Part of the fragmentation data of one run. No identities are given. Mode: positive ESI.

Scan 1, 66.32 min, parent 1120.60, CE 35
dominant [>30%] | 878.276; 890.159; 990.154; 1102.264; 1105.255
intermediate [10-30%] | 559.067; 666.461; 860.503; 1084.546
minor [<10%] | 299.970; 1100.951

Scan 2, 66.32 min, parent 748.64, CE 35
dominant [>30%] | 316.219; 395.180; 422.060; 423.408; 424.251; 504.030; 512.393; 634.980; 644.854; 710.394; 713.192; 729.876; 730.588
intermediate [10-30%] | 415.253; 604.382; 699.659; 716.572

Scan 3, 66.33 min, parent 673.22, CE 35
dominant [>30%] | 654.899
intermediate [10-30%] | 280.262; 298.122; 388.236; 464.870; 522.264; 535.447; 577.399; 627.222; 636.686; 641.527; 655.577; 656.479
minor [<10%] | 282.940; 309.337; 335.139; 351.071; 369.315; 372.144; 438.263; 462.050; 467.717; 489.005; 499.257; 500.445; 508.462; 529.391; 530.292; 551.301; 571.159; 571.938; 574.380; 601.660; 608.923; 611.556; 659.530

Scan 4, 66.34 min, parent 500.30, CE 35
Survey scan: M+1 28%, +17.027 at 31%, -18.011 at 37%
dominant [>30%] | 482.176
intermediate [10-30%] | 464.366
minor [<10%] | 269.057; 359.374; 369.021; 437.243; 469.537; 483.288; 488.293

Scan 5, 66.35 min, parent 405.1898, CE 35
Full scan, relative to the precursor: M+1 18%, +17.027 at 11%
dominant [>30%] | 388.178
intermediate [10-30%] | 356.207; 357.207; 370.780; 389.240; 397.441
minor [<10%] | 250.123; 250.944; 283.757; 323.155; 341.983; 346.189; 361.133; 362.326; 363.152; 378.224; 382.127; 391.080

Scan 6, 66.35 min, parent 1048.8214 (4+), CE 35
dominant [>30%] | 1876.100; 1995.830
intermediate [10-30%] | 1974.596
minor [<10%] | 985.400; 997.550; 1020.942; 1107.713; 1131.102; 1132.111; 1211.747; 1238.203; 1315.864; 1316.645; 1438.774; 1939.457; 1985.659; 1993.801; 1998.727

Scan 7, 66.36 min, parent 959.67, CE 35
dominant [>30%] | 853.562; 886.236
intermediate [10-30%] | 715.353; 716.485; 873.060; 876.936; 915.206; 941.599
minor [<10%] | 554.525; 850.970; 884.405; 926.968

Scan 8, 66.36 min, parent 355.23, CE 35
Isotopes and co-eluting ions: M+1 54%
dominant [>30%] | 314.043; 337.266
intermediate [10-30%] | 313.385; 323.195
minor [<10%] | 203.142; 225.129; 231.189; 261.215; 281.312; 295.248; 305.301; 319.348; 324.182; 327.123; 332.766; 337.993; 340.276; 346.370

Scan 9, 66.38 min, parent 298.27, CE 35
dominant [>30%] | 280.243

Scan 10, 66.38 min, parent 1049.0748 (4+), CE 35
dominant [>30%] | 997.160; 1131.337; 1211.581; 1238.040; 1316.317; 1884.589; 1957.371; 1961.141; 1975.089; 1992.586; 1994.019
intermediate [10-30%] | 826.312; 843.473; 858.953; 872.513; 878.237; 998.406; 1018.628; 1021.249; 1107.306; 1107.909; 1169.021; 1203.556; 1204.706; 1244.912; 1372.868; 1604.662; 1697.212; 1776.617; 1862.592; 1871.703; 1903.202; 1908.587; 1952.655; 1968.679; 1989.065

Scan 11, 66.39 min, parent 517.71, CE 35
dominant [>30%] | 482.118; 499.455; 500.247
intermediate [10-30%] | 402.176; 481.220; 501.216; 508.454
minor [<10%] | 239.200; 327.008; 329.298; 333.266; 336.148; 361.091; 367.293; 368.428; 369.417; 373.068; 383.943; 388.402; 390.143; 393.244; 404.257; 413.384; 430.782; 446.308; 454.123; 457.555; 458.358; 462.850; 467.451; 471.144; 474.751; 487.125; 491.134; 502.468; 503.156

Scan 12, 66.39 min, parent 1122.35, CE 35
dominant [>30%] | 890.084; 990.291
intermediate [10-30%] | 767.451; 858.274; 870.000; 879.328; 991.170; 1105.534
minor [<10%] | 678.276; 702.259; 750.090; 789.859; 850.517; 877.973; 932.225; 970.342; 975.758; 1078.823

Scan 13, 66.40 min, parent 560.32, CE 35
dominant [>30%] | 542.194; 542.928
intermediate [10-30%] | 277.316; 455.415; 524.393; 526.926; 530.039; 532.850; 550.213; 551.391
minor [<10%] | 183.934; 201.113; 255.140; 268.910; 341.309; 348.223; 375.288; 379.293; 389.019; 429.090; 446.463; 475.182; 478.254; 479.013; 486.847; 492.658; 503.689; 518.119; 528.472; 534.606; 535.486; 540.853

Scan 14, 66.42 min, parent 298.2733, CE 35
dominant [>30%] | 280.255

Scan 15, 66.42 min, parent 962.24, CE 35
dominant [>30%] | 567.928; 804.210; 836.452; 944.758
minor [<10%] | 641.144

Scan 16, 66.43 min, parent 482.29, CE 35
dominant [>30%] | 464.324
minor [<10%] | 369.296; 376.123; 446.200; 450.487; 465.351

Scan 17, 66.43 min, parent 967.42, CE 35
dominant [>30%] | 486.018; 507.384; 709.329; 756.905; 782.765; 905.474; 932.810; 949.810
intermediate [10-30%] | 626.149; 769.204

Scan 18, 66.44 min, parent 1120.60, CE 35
dominant [>30%] | 1004.727

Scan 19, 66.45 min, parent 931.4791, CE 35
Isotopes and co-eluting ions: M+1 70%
dominant [>30%] | 378.800; 511.403; 543.156; 619.170; 637.662; 833.222; 885.549; 893.899; 913.041; 913.740
intermediate [10-30%] | 433.430; 592.184; 645.174; 671.701; 738.537; 766.765; 785.722; 839.513; 856.586

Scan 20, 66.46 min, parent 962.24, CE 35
dominant [>30%] | 575.245; 633.458; 714.394; 913.487; 942.548
intermediate [10-30%] | 442.982; 631.177; 706.052; 814.015; 824.741; 842.963; 880.672; 904.758
minor [<10%] | 614.215

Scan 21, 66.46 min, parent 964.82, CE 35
dominant [>30%] | 799.487; 885.462; 888.282; 931.261; 946.209
intermediate [10-30%] | 507.369; 558.242; 611.339; 675.617; 750.727; 764.547; 884.674; 954.561
minor [<10%] | 411.365; 511.168; 575.194; 672.092; 871.858; 878.841

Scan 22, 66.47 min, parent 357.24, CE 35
dominant [>30%] | 339.238
intermediate [10-30%] | 321.265
minor [<10%] | 297.166; 315.876; 325.180; 342.373

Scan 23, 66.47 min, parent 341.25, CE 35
dominant [>30%] | 323.307
minor [<10%] | 109.042; 114.047; 135.114; 179.043; 207.214; 215.221; 217.049; 247.197; 297.153; 299.249; 305.303; 313.167

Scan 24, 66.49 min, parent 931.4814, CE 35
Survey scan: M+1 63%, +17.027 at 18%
dominant [>30%] | 731.119; 795.550; 913.579
intermediate [10-30%] | 411.286; 641.217; 751.761; 893.083; 898.812; 899.979; 902.857
minor [<10%] | 671.701; 894.893; 912.833; 916.386

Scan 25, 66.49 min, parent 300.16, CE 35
dominant [>30%] | 215.087
intermediate [10-30%] | 112.003; 173.049; 281.281; 282.122; 283.091
minor [<10%] | 110.875; 171.987; 187.096; 197.065; 217.174; 241.137; 254.242; 257.170; 268.056

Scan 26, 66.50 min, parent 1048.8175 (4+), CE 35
dominant [>30%] | 1021.091; 1890.191; 1906.382; 1947.191; 1988.252
intermediate [10-30%] | 1107.594; 1108.878; 1110.883; 1131.765; 1137.717; 1206.030; 1211.895; 1238.118; 1316.816; 1604.833; 1957.240; 1959.511; 1963.561; 1976.278; 1977.508
minor [<10%] | 670.662; 856.430; 926.940; 951.319; 987.097; 997.572; 1001.091; 1114.324; 1130.926; 1169.071; 1178.796; 1238.782; 1494.734; 1903.817; 1917.204; 1995.355

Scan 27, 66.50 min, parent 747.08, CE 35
dominant [>30%] | 361.217; 582.119; 615.264; 724.427; 729.596
intermediate [10-30%] | 500.313; 687.524; 713.951

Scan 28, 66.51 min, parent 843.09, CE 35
dominant [>30%] | 369.843; 524.417; 561.333; 636.356; 638.125; 733.866; 768.465; 777.141; 824.667
intermediate [10-30%] | 506.843; 583.358; 598.791; 623.598; 654.037; 655.572; 729.255; 744.591; 797.125; 798.590; 806.503; 810.554

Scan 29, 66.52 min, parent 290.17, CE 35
dominant [>30%] | 136.931; 154.128; 204.927; 272.235
intermediate [10-30%] | 85.959; 111.950; 162.967; 176.986; 258.325; 273.023
minor [<10%] | 110.039; 121.850; 130.894; 132.141; 138.153; 166.111; 174.934; 179.068; 185.223; 221.913; 226.996; 228.056; 248.040; 254.314; 262.220

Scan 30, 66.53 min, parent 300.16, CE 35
dominant [>30%] | 215.128
intermediate [10-30%] | 112.025; 173.106; 281.260
minor [<10%] | 164.211; 197.020; 225.199; 226.038; 236.756; 257.987; 269.051; 283.330; 285.297

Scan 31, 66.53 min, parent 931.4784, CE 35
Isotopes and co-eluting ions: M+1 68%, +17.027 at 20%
dominant [>30%] | 704.640; 747.358; 807.089; 866.172; 895.275; 906.147; 913.241
intermediate [10-30%] | 372.827; 481.085; 631.395; 688.946; 784.428; 885.596; 913.857; 920.975
minor [<10%] | 659.373; 671.596; 869.878

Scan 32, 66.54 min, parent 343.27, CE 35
dominant [>30%] | 325.238
intermediate [10-30%] | 326.127
minor [<10%] | 216.899; 258.805; 283.280; 307.144; 315.073

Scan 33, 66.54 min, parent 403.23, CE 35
dominant [>30%] | 290.310
intermediate [10-30%] | 385.145
minor [<10%] | 235.281; 237.274; 283.272; 285.828; 329.114; 357.295; 362.900; 367.183; 371.411; 373.862; 378.820; 389.266; 394.318

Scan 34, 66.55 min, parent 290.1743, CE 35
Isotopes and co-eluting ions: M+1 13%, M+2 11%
dominant [>30%] | 136.934; 154.020; 162.961; 205.121
intermediate [10-30%] | 86.025; 112.020; 258.096; 272.218
minor [<10%] | 130.995; 140.043; 145.053; 152.072; 166.129; 177.125; 186.981; 220.972; 255.039; 273.058; 281.256

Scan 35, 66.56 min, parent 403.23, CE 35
dominant [>30%] | 290.333
minor [<10%] | 114.036; 249.012; 311.290; 328.927; 343.274; 362.426; 385.222; 389.439

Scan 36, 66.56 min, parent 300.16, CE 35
dominant [>30%] | 215.000
intermediate [10-30%] | 112.064; 173.037; 281.224; 282.264; 283.062
minor [<10%] | 164.066; 187.191; 197.120; 269.189

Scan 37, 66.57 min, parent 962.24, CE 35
dominant [>30%] | 662.480; 844.887; 880.572; 915.516; 918.499; 930.398
intermediate [10-30%] | 437.779; 614.377; 620.309; 826.557; 899.299; 911.303
minor [<10%] | 557.384; 673.438; 852.262; 859.537; 885.031; 908.040

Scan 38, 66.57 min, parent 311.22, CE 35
dominant [>30%] | 293.184
intermediate [10-30%] | 275.078
minor [<10%] | 199.059; 237.181; 249.761; 251.105; 253.198; 265.213; 267.225; 269.093; 278.853; 283.233; 302.001

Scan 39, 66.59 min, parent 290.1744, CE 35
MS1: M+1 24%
dominant [>30%] | 136.926; 154.073; 163.026; 205.084
intermediate [10-30%] | 85.998; 111.893; 258.146; 272.089; 272.984
minor [<10%] | 84.078; 130.985; 138.128; 145.061; 152.178; 166.123; 168.079; 172.948; 175.042; 187.083; 189.143; 254.804; 267.908

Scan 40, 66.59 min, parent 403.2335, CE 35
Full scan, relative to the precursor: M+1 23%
dominant [>30%] | 290.261
minor [<10%] | 371.384; 385.422; 394.113

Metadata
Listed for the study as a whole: food metagenome, blank sample
Acquired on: LTQ-FT (Thermo Fisher Scientific)
Run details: organism: food metagenome; food: Pork sausage Vienna
Data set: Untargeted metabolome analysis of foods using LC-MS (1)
